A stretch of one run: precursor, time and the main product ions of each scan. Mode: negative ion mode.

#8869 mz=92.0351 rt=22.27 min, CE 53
54.8861;6|55.9844;5|69.4327;5|89.7379;6|92.0353;100

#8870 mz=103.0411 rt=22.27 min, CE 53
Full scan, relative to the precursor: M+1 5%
51.0802;19|57.0345;70|59.0137;100|73.0297;48|103.0412;55

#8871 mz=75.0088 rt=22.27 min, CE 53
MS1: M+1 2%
54.8805;9|55.3193;8|75.0091;100

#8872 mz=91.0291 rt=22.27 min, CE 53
78.0544;31|79.9878;37|87.8983;33|91.0295;100

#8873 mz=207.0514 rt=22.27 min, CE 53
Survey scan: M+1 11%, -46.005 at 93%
63.5463;85|63.7304;71|72.1736;84|105.8310;94|110.6162;75|112.1118;100

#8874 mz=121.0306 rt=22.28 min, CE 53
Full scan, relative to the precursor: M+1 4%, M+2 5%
59.0341;50|61.9882;100|94.0307;58|100.8813;38|106.0392;51

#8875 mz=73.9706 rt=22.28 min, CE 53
50.5358;83|57.0614;93|64.7463;100

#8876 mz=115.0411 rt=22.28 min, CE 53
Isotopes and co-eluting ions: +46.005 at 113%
68.0897;100|82.9863;93

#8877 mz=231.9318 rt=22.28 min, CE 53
50.3381;72|57.1911;66|58.9813;100|69.7130;72|84.5601;87|92.5552;88|111.7324;78|161.7366;88

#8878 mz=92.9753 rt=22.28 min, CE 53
52.5894;100|67.2083;84|80.2221;99

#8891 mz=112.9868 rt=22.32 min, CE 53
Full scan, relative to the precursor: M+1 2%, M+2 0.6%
55.5550;7|57.7671;8|68.9957;100|79.0285;10|86.5542;9

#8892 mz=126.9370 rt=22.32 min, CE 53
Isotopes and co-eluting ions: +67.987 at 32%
50.3411;22|62.4174;25|82.9466;100|88.1442;27|100.9053;32|117.1700;28

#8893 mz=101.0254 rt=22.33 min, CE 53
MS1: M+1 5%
51.7008;75|62.5060;88|65.4843;93|70.6548;99|73.0297;97|88.1293;100

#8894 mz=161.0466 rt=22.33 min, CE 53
78.9635;91|91.4246;92|94.0231;94|109.6049;95|119.7673;100|124.5528;95

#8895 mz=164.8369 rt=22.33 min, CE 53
67.9527;51|118.1373;63|119.9594;56|164.8369;100

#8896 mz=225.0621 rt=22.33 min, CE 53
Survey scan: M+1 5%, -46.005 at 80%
72.6859;82|81.9891;100|222.0169;89

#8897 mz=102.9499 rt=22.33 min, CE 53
56.9942;27|59.0137;100|60.9225;28|73.0297;63|100.0512;38|100.0579;33

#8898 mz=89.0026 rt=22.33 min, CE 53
71.0139;100|87.0094;65

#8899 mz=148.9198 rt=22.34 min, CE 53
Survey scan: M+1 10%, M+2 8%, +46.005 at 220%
57.8291;96|69.9492;85|85.2478;97|86.5481;89|143.7407;100|145.9327;98

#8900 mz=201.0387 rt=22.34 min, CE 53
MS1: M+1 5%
71.9233;33|89.0250;100|135.9624;36|153.0099;37

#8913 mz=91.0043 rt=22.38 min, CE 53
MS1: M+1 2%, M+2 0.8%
51.3401;86|58.9902;99|79.6671;100

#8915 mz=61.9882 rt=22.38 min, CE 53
61.9883;100

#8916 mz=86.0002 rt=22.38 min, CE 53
50.2836;32|51.8948;25|55.7689;26|63.0009;26|84.3657;36|86.0002;100

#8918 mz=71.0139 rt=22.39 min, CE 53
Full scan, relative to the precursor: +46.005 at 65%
63.3047;100

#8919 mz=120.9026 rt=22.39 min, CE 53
50.0319;100|56.0600;92|89.0298;99|101.1093;100

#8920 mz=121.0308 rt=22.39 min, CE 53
54.4546;10|57.8513;11|63.5132;13|71.8467;15|116.2284;18|116.8448;12|121.0306;100

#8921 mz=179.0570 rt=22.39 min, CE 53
52.7934;77|65.5783;70|100.3738;84|112.7347;96|122.8957;100

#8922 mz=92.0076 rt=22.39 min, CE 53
52.0840;81|52.8518;100|53.0348;80|89.1256;97

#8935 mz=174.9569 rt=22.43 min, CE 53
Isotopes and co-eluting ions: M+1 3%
60.9545;12|90.9721;62|118.9675;100|119.9180;14|131.0096;16|140.8512;13|146.9627;70

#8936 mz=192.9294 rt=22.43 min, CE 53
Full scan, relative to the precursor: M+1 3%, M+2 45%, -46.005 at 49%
50.4652;74|55.8609;75|63.9636;70|69.7654;77|80.1256;79|86.3282;90|117.5162;94|121.2289;100

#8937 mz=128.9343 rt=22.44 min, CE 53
50.0930;27|53.7709;30|53.9880;32|61.3082;39|84.9437;100|91.9745;39|98.3748;36

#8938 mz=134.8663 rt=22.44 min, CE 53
54.5706;8|56.6153;10|59.1236;7|59.4171;7|59.4292;7|64.4831;8|64.7006;8|68.6341;9|89.4064;9|134.8668;100

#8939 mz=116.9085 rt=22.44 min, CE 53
73.0295;43|99.9268;100

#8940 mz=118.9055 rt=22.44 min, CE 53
72.8737;84|79.8846;100|81.4918;85|82.2272;84|82.5707;93|82.6032;83

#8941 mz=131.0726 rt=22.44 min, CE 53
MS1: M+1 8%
65.0311;40|65.0541;41|85.0667;96|131.0724;100

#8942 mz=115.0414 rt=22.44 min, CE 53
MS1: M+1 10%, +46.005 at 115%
50.2595;78|71.3832;94|79.0435;100|83.6922;96

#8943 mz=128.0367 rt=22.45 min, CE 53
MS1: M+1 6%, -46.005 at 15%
60.0162;41|73.0909;43|128.0369;100

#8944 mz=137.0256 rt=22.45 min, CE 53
77.9164;20|93.0351;100|137.0260;21

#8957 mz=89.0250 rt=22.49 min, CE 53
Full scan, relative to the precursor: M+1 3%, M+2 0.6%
71.0139;3|87.0093;2|89.0251;100

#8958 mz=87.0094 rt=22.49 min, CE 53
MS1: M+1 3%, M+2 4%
50.9506;18|55.2058;20|59.7477;20|71.2727;22|71.6028;22|74.2810;22|81.2275;24|87.0094;100

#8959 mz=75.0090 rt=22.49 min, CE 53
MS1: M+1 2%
54.2199;9|56.3376;8|67.1716;8|69.0133;7|75.0089;100

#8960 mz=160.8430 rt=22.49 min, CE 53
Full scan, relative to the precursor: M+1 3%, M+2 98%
59.0139;21|60.9333;20|71.0143;22|160.8433;100

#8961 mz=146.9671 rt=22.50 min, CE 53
61.9883;100|89.0251;6|102.9498;4

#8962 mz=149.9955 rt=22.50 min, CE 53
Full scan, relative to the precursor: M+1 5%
91.9744;100

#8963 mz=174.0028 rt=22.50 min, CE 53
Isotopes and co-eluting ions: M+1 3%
59.9458;6|61.9882;100|91.6315;6|114.6340;6|124.4029;6|154.0095;6

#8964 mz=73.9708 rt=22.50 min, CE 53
52.7617;73|63.5975;78|73.9708;100

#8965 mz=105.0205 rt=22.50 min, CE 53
67.8047;100|69.0863;87|87.1413;100

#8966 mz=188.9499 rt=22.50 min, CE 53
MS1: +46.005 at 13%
61.0728;63|76.9374;68|91.9741;100|157.1002;73

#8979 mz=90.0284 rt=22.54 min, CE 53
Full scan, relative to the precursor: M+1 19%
57.1796;4|73.7224;4|90.0285;100

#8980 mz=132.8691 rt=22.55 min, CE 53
58.9922;8|60.5087;8|62.1963;8|67.4437;9|75.3763;7|99.2613;9|115.6331;8|132.8691;100

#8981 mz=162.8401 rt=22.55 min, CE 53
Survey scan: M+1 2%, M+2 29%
57.4740;14|58.6663;14|60.1987;13|73.2995;14|162.8407;100

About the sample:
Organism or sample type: Rattus norvegicus
MS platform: Thermo Q Exactive Orbitrap
Preparation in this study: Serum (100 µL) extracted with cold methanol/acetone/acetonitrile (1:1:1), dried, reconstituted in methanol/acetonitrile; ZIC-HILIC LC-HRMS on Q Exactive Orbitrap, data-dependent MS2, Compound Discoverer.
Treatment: vehicle (saline)
Health: control (group housed)
Material: serum
Time: 3 weeks treatment
Sample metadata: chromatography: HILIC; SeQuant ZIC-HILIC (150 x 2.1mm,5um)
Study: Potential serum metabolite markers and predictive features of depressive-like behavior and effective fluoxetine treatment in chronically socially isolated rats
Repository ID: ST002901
